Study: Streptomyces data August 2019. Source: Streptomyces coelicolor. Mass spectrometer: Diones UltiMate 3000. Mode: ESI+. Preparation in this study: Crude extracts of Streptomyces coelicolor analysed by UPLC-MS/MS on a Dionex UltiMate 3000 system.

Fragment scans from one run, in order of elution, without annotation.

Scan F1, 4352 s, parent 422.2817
peaks = {422.280: 100, 407.253: 17, 390.254: 9, 381.363: 2, 161.071: 10, 78.914: 2, 70.006: 2, 61.088: 2, 51.042: 2}

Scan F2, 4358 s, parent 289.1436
peaks = {289.143: 13, 248.200: 2, 213.957: 3, 200.095: 100, 199.092: 25, 198.079: 4, 185.072: 2, 180.089: 8, 179.082: 3, 126.121: 2, 91.883: 3, 77.942: 2, 62.061: 6}

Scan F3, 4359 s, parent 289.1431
peaks = {289.142: 16, 213.956: 4, 200.095: 100, 199.092: 25, 180.088: 8, 91.883: 4, 62.061: 5, 58.003: 2}

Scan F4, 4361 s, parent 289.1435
peaks = {289.143: 13, 250.778: 2, 248.200: 2, 213.956: 4, 200.095: 100, 199.092: 22, 198.081: 2, 184.066: 2, 180.219: 2, 180.089: 8, 102.950: 2, 90.883: 2, 62.061: 6}

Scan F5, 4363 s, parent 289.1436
peaks = {289.142: 14, 271.912: 2, 248.200: 3, 223.031: 3, 200.095: 100, 199.092: 17, 185.072: 3, 180.088: 6, 179.082: 3, 161.991: 2, 91.883: 3, 66.906: 2, 62.061: 6, 59.015: 2}

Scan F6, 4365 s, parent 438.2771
peaks = {438.276: 100, 429.498: 6, 423.250: 22, 406.248: 52, 374.223: 7, 343.424: 6, 341.190: 6, 191.081: 45, 162.080: 7, 113.101: 5, 104.129: 5, 91.884: 10}

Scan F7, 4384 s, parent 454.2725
peaks = {454.270: 18, 437.270: 15, 422.285: 28, 422.244: 40, 421.273: 100, 406.249: 43, 380.198: 15, 378.221: 8, 312.064: 7, 219.077: 18, 205.096: 6, 63.092: 6}

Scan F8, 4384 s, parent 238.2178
peaks = {238.216: 100, 197.117: 11, 187.086: 4, 186.805: 4, 113.964: 4, 100.872: 3, 84.045: 10}

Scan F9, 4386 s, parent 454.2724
peaks = {454.273: 21, 436.260: 7, 422.285: 28, 422.244: 37, 421.272: 100, 406.249: 44, 380.195: 13, 378.219: 10, 364.201: 8, 254.803: 7, 248.003: 7, 219.077: 15, 207.078: 7, 205.098: 10, 192.089: 8, 100.982: 6}

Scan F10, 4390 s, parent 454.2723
peaks = {454.271: 21, 437.265: 15, 436.256: 7, 422.236: 35, 421.273: 100, 406.251: 32, 380.195: 11, 364.199: 12, 358.320: 5, 355.154: 6, 300.678: 6, 219.075: 12, 204.088: 6, 148.083: 7, 56.975: 5}

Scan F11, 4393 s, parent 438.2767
peaks = {438.275: 100, 423.251: 19, 421.263: 4, 420.264: 34, 406.250: 43, 362.018: 5, 303.883: 4, 277.310: 4, 260.018: 4, 221.090: 5, 203.035: 4, 191.081: 45}

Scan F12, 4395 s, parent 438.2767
peaks = {438.275: 100, 429.866: 7, 423.248: 14, 420.264: 31, 408.223: 7, 406.248: 45, 387.714: 6, 361.268: 6, 353.686: 7, 312.667: 6, 200.221: 7, 191.081: 47, 63.968: 5, 63.012: 5}

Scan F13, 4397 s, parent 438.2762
peaks = {423.249: 44, 420.264: 52, 406.249: 100, 191.082: 100}

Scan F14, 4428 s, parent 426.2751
peaks = {426.276: 16, 409.261: 7, 408.266: 33, 394.243: 5, 393.277: 100, 393.228: 7, 380.272: 7, 378.253: 17, 366.253: 8, 268.108: 8, 266.129: 8, 260.080: 4, 253.121: 19, 252.112: 22, 240.112: 5, 228.090: 32, 205.060: 5, 200.095: 28, 189.066: 6, 177.066: 24, 175.086: 4, 161.070: 4}

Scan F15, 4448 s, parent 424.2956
peaks = {424.299: 100, 409.273: 26, 406.250: 11, 396.264: 13, 394.249: 1, 392.231: 6, 381.244: 2, 378.255: 2, 364.239: 3, 269.116: 2, 268.108: 3, 240.080: 2, 201.067: 2, 161.072: 6, 95.088: 1, 52.936: 1}

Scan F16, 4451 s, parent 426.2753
peaks = {426.270: 15, 409.251: 5, 408.264: 29, 398.277: 6, 394.247: 10, 393.277: 100, 380.271: 5, 378.254: 15, 366.257: 10, 268.107: 9, 266.129: 7, 254.092: 9, 253.121: 21, 252.112: 25, 240.112: 5, 238.097: 6, 228.089: 33, 200.094: 23, 189.066: 5, 185.071: 4, 177.066: 21, 175.087: 7}

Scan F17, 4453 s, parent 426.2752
peaks = {408.265: 30, 398.278: 7, 394.247: 11, 393.277: 100, 380.268: 7, 378.253: 13, 366.253: 10, 268.107: 7, 266.129: 7, 254.092: 6, 253.121: 21, 252.113: 25, 240.113: 5, 238.098: 5, 228.089: 32, 213.066: 4, 200.094: 28, 199.087: 4, 191.082: 4, 185.071: 6, 177.066: 21, 175.086: 7}

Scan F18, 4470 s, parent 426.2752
peaks = {426.277: 15, 408.270: 33, 404.274: 7, 403.773: 17, 393.277: 100, 380.269: 7, 378.254: 20, 374.237: 9, 366.254: 5, 268.108: 8, 266.128: 6, 254.091: 8, 253.120: 17, 252.113: 29, 228.089: 46, 213.066: 5, 200.095: 27, 198.922: 5, 189.066: 9, 185.071: 5, 177.066: 28, 175.087: 6}

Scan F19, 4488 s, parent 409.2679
peaks = {409.265: 76, 394.282: 5, 391.255: 4, 373.312: 2, 297.892: 2, 263.103: 2, 241.116: 100, 240.113: 78, 239.101: 4, 238.097: 3, 209.767: 2, 185.865: 3, 111.034: 2, 104.058: 2, 85.102: 2, 74.887: 2}

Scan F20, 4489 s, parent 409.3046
peaks = {409.304: 100, 391.256: 1, 272.995: 1, 241.116: 42, 240.752: 1, 240.113: 32, 239.102: 3, 238.097: 2, 57.071: 1}

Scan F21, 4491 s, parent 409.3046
peaks = {409.304: 100, 394.281: 2, 379.908: 1, 359.369: 1, 241.116: 29, 240.113: 25, 239.101: 2, 238.095: 2, 202.792: 1, 200.235: 1, 199.090: 1, 91.878: 2, 85.102: 1, 57.071: 1}

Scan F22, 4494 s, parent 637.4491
peaks = {637.447: 100, 622.423: 13, 620.416: 2, 605.421: 44, 588.401: 2, 565.351: 2, 495.277: 2, 482.272: 2, 467.248: 1, 465.265: 2, 452.258: 1, 420.267: 1, 418.249: 20, 403.225: 5, 388.239: 1, 386.221: 3, 377.247: 3, 355.165: 1, 278.085: 1, 246.185: 2, 217.183: 2}

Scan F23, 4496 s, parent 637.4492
peaks = {637.447: 100, 622.423: 15, 605.422: 48, 565.349: 3, 562.420: 2, 545.407: 2, 495.276: 3, 418.249: 20, 403.227: 6, 386.222: 4, 377.245: 2, 361.176: 2, 305.679: 2, 231.016: 2, 218.191: 2, 217.182: 2, 195.144: 2, 170.849: 2, 52.064: 1}

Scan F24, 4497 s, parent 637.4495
peaks = {637.447: 100, 622.424: 8, 605.421: 40, 570.971: 3, 565.351: 3, 427.291: 3, 418.251: 21, 403.227: 6, 204.921: 3, 189.186: 3, 91.877: 5, 74.946: 2, 68.985: 2, 57.987: 3, 53.915: 3}

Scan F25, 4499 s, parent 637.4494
peaks = {637.446: 100, 622.419: 14, 605.423: 40, 522.796: 7, 489.411: 7, 418.247: 18, 403.222: 6, 317.162: 7, 204.209: 6, 106.897: 5, 102.025: 5, 78.896: 6}

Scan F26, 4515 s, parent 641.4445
peaks = {641.442: 100, 623.429: 9, 596.421: 5, 406.250: 4, 392.232: 15, 390.255: 15, 306.919: 3, 246.160: 3, 232.206: 6, 194.947: 3, 146.919: 3, 124.914: 3, 111.875: 3, 98.891: 3, 91.884: 7}

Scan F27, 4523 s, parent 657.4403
peaks = {657.440: 70, 629.443: 19, 612.415: 100, 597.414: 22, 486.274: 44, 471.250: 9, 460.258: 12, 390.158: 6, 379.026: 7, 212.024: 5, 90.989: 5}

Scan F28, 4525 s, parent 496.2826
peaks = {496.280: 12, 478.270: 70, 464.406: 12, 450.275: 21, 436.258: 100, 418.249: 15, 410.283: 7, 408.265: 9, 392.233: 51, 364.237: 28, 151.147: 4, 149.108: 4, 91.876: 7, 87.045: 44, 76.017: 4}

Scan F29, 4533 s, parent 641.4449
peaks = {641.442: 93, 624.415: 9, 623.431: 3, 613.448: 21, 596.421: 100, 581.408: 1, 486.814: 2, 485.254: 2, 470.280: 30, 456.260: 2, 455.254: 7, 444.264: 17, 442.282: 2, 432.263: 3, 236.080: 1, 220.119: 1, 134.874: 1, 133.170: 1, 58.899: 1, 51.918: 1}

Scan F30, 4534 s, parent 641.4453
peaks = {641.443: 90, 624.413: 8, 623.431: 3, 613.446: 20, 596.421: 100, 581.420: 2, 569.437: 2, 470.280: 33, 457.269: 1, 456.264: 1, 455.255: 6, 444.265: 15, 432.266: 4, 348.684: 1, 304.108: 1, 122.030: 1}

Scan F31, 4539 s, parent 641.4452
peaks = {641.442: 100, 624.417: 10, 613.446: 22, 596.421: 98, 555.704: 3, 531.510: 3, 470.281: 34, 463.455: 3, 455.257: 6, 444.266: 14, 432.266: 4, 328.876: 3, 261.062: 2}

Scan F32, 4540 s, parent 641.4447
peaks = {641.442: 100, 624.408: 5, 623.427: 9, 613.448: 20, 596.422: 83, 526.879: 5, 470.281: 24, 444.265: 11, 394.286: 5, 374.008: 5, 104.139: 4, 91.883: 9, 57.043: 4, 53.922: 4}

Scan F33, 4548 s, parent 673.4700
peaks = {673.469: 36, 570.442: 100, 538.419: 8, 470.040: 11, 469.988: 10, 469.932: 11, 469.873: 10, 362.448: 5, 332.216: 5, 306.074: 5, 245.971: 5, 56.060: 4}

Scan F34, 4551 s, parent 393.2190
peaks = {351.207: 20, 204.113: 4, 179.104: 3, 96.912: 3, 94.029: 100}

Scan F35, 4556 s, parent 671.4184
peaks = {671.415: 100, 659.889: 5, 643.415: 12, 509.339: 7, 481.349: 6, 449.255: 33, 421.236: 10, 333.674: 6, 281.104: 8, 268.973: 6, 179.792: 5, 161.071: 8, 135.162: 5}

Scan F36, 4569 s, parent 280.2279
peaks = {280.227: 100, 262.216: 1, 150.027: 30, 149.023: 30, 136.076: 1, 123.068: 3, 122.060: 1, 91.878: 1, 58.074: 1, 57.071: 2}

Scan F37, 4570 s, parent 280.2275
peaks = {280.227: 100, 262.216: 1, 150.027: 37, 149.023: 38, 136.076: 1, 123.068: 3, 122.060: 1, 58.074: 1, 57.071: 2}

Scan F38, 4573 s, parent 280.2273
peaks = {280.227: 100, 262.217: 2, 183.804: 1, 150.027: 90, 149.023: 92, 136.076: 1, 123.068: 3, 122.061: 1, 91.883: 1, 58.074: 2, 57.071: 6}

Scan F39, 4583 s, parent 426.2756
peaks = {408.268: 46, 394.219: 37, 393.240: 14, 367.232: 3, 333.226: 11, 332.222: 4, 318.205: 4, 316.189: 7, 301.198: 5, 298.179: 5, 290.211: 6, 272.201: 11, 268.108: 3, 264.232: 7, 262.216: 100, 260.201: 20, 248.201: 11, 232.206: 7, 206.154: 3, 178.050: 3, 163.050: 6, 135.055: 14}

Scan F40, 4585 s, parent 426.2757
peaks = {408.267: 61, 394.220: 61, 393.242: 17, 357.992: 2, 333.226: 6, 318.206: 4, 316.190: 12, 315.114: 3, 298.179: 7, 290.211: 3, 272.200: 19, 264.231: 8, 262.216: 100, 260.201: 21, 249.203: 3, 248.201: 10, 232.205: 6, 206.154: 4, 163.050: 3, 142.849: 2, 135.055: 16, 112.859: 2}

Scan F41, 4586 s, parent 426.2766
peaks = {408.266: 59, 394.219: 69, 393.239: 14, 359.203: 4, 333.227: 5, 318.206: 6, 316.191: 17, 298.181: 8, 290.211: 7, 272.201: 22, 264.233: 9, 262.216: 100, 260.201: 23, 248.202: 9, 237.867: 3, 232.205: 6, 178.050: 3, 163.050: 4, 135.055: 22, 94.029: 4}

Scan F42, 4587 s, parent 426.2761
peaks = {408.265: 55, 394.219: 52, 393.240: 17, 372.900: 6, 316.191: 25, 298.180: 9, 272.201: 30, 264.232: 9, 262.216: 100, 260.201: 21, 248.200: 11, 232.206: 5, 214.256: 5, 163.051: 6, 135.055: 21, 91.883: 9}

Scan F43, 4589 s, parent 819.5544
peaks = {819.554: 81, 787.526: 100, 770.491: 25, 710.504: 13, 470.004: 10, 469.950: 12, 469.891: 9, 204.017: 5, 104.024: 5, 88.917: 5, 80.069: 4}

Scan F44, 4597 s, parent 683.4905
peaks = {651.462: 100, 636.435: 33, 621.421: 8, 619.436: 18, 593.385: 10, 523.306: 6, 511.311: 16, 509.292: 47, 496.286: 31, 483.912: 7, 481.133: 6, 470.025: 14, 469.964: 15, 469.900: 11, 469.835: 7, 444.255: 5, 437.303: 5, 391.390: 5, 337.760: 5, 159.005: 5, 118.863: 6}

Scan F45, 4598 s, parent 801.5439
peaks = {801.543: 88, 772.996: 6, 770.520: 14, 769.515: 100, 757.528: 46, 756.519: 13, 742.506: 54, 726.504: 13, 639.451: 7, 607.436: 11, 384.835: 6, 373.394: 5, 297.932: 5, 285.780: 5, 242.156: 5, 91.876: 7, 88.903: 5}

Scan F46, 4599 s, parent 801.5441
peaks = {801.543: 77, 769.515: 100, 757.529: 41, 756.516: 12, 742.503: 63, 737.499: 4, 726.506: 9, 639.467: 6, 629.359: 4, 617.367: 7, 607.438: 8, 503.520: 4, 149.841: 3, 102.990: 3}

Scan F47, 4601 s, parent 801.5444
peaks = {801.545: 79, 769.516: 100, 759.064: 5, 757.524: 50, 756.516: 11, 742.504: 76, 726.509: 14, 607.434: 12, 518.860: 6, 216.112: 5, 122.095: 5, 120.855: 5, 105.118: 5, 91.877: 6, 59.934: 4}

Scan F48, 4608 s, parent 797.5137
peaks = {797.512: 100, 782.485: 23, 765.484: 10, 755.917: 5, 705.341: 5, 481.233: 6, 470.016: 14, 469.950: 17, 469.875: 11, 469.801: 5, 440.760: 5, 437.071: 5, 382.224: 5, 301.842: 6, 122.036: 5, 74.107: 3}

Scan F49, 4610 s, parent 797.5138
peaks = {797.511: 100, 782.484: 26, 767.464: 4, 765.485: 11, 578.315: 4, 509.493: 3, 334.944: 3, 132.895: 3}

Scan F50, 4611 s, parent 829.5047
peaks = {796.502: 100, 781.477: 38, 764.471: 11, 753.447: 18, 739.424: 8, 712.402: 9, 683.362: 6, 669.355: 13, 656.348: 21, 496.933: 5, 339.776: 5, 275.001: 5, 215.965: 5, 113.045: 7}

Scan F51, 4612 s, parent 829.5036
peaks = {796.503: 100, 781.482: 28, 764.480: 12, 753.448: 9, 739.433: 8, 707.410: 5, 669.353: 15, 656.343: 17, 641.325: 7, 483.277: 6, 470.054: 10, 470.000: 13, 469.935: 11, 469.861: 5, 469.793: 6, 457.827: 5, 457.765: 5, 350.018: 4, 343.809: 5, 302.235: 5, 90.070: 4, 65.065: 4}

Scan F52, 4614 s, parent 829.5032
peaks = {797.487: 6, 796.503: 100, 781.483: 32, 764.475: 13, 753.450: 11, 712.413: 8, 684.029: 5, 669.356: 12, 656.346: 26, 641.328: 5, 470.030: 12, 469.970: 13, 469.902: 7, 469.831: 8, 442.005: 5, 409.236: 4, 401.826: 5, 305.145: 5, 126.132: 5, 57.975: 4}

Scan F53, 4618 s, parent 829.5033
peaks = {829.500: 8, 796.504: 100, 781.483: 25, 764.466: 14, 753.451: 10, 669.349: 13, 656.346: 25, 653.187: 6, 470.059: 10, 469.998: 17, 469.935: 13, 469.872: 6, 402.908: 5, 346.791: 6, 200.882: 6}

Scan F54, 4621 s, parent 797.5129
peaks = {797.513: 100, 782.483: 18, 765.477: 7, 470.047: 9, 469.992: 14, 469.932: 9, 469.858: 6, 469.789: 4, 451.337: 6, 392.146: 5, 286.779: 4, 174.805: 4, 116.131: 5, 91.884: 5}

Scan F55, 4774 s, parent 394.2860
peaks = {394.286: 100, 380.232: 9, 379.260: 4, 362.222: 34, 334.227: 11, 265.115: 1, 253.121: 1, 252.114: 1, 239.106: 1, 238.098: 4, 167.042: 1, 68.091: 1, 65.054: 1}

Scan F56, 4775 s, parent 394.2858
peaks = {394.286: 100, 380.233: 13, 379.263: 5, 362.222: 40, 346.865: 1, 334.228: 13, 239.104: 2, 238.098: 4, 230.866: 1, 164.848: 1, 94.029: 1, 87.045: 1, 67.058: 1}

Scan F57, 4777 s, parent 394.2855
peaks = {394.286: 100, 380.233: 15, 379.262: 3, 362.222: 53, 334.227: 19, 252.114: 1, 242.191: 1, 239.106: 1, 238.097: 4, 124.061: 1}

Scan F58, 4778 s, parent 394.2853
peaks = {394.286: 100, 380.233: 15, 379.262: 3, 362.222: 52, 352.240: 1, 334.228: 15, 309.294: 1, 253.120: 1, 238.098: 5, 95.096: 1}

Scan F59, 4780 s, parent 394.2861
peaks = {394.286: 100, 380.233: 17, 379.263: 3, 369.224: 2, 362.222: 65, 352.237: 2, 334.227: 23, 238.099: 2}

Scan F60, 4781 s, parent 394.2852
peaks = {394.287: 100, 380.233: 26, 379.263: 2, 377.226: 1, 362.222: 96, 352.238: 2, 334.268: 1, 334.227: 29, 278.164: 2, 274.180: 1, 253.122: 1, 252.114: 1, 242.191: 1, 238.098: 4}

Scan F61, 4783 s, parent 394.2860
peaks = {394.287: 77, 380.233: 29, 379.264: 3, 370.901: 2, 362.222: 100, 352.240: 2, 334.228: 32, 274.181: 2, 267.293: 1, 238.097: 3, 147.016: 1, 63.909: 1}

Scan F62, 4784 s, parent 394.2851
peaks = {394.287: 89, 380.233: 28, 379.263: 2, 362.222: 100, 352.242: 1, 334.228: 23, 278.167: 1, 238.098: 3, 199.894: 1}

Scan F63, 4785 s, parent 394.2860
peaks = {394.286: 100, 380.233: 24, 379.263: 3, 364.888: 1, 362.222: 75, 352.239: 1, 334.228: 22, 253.120: 1, 252.113: 1, 239.107: 1, 238.097: 3}
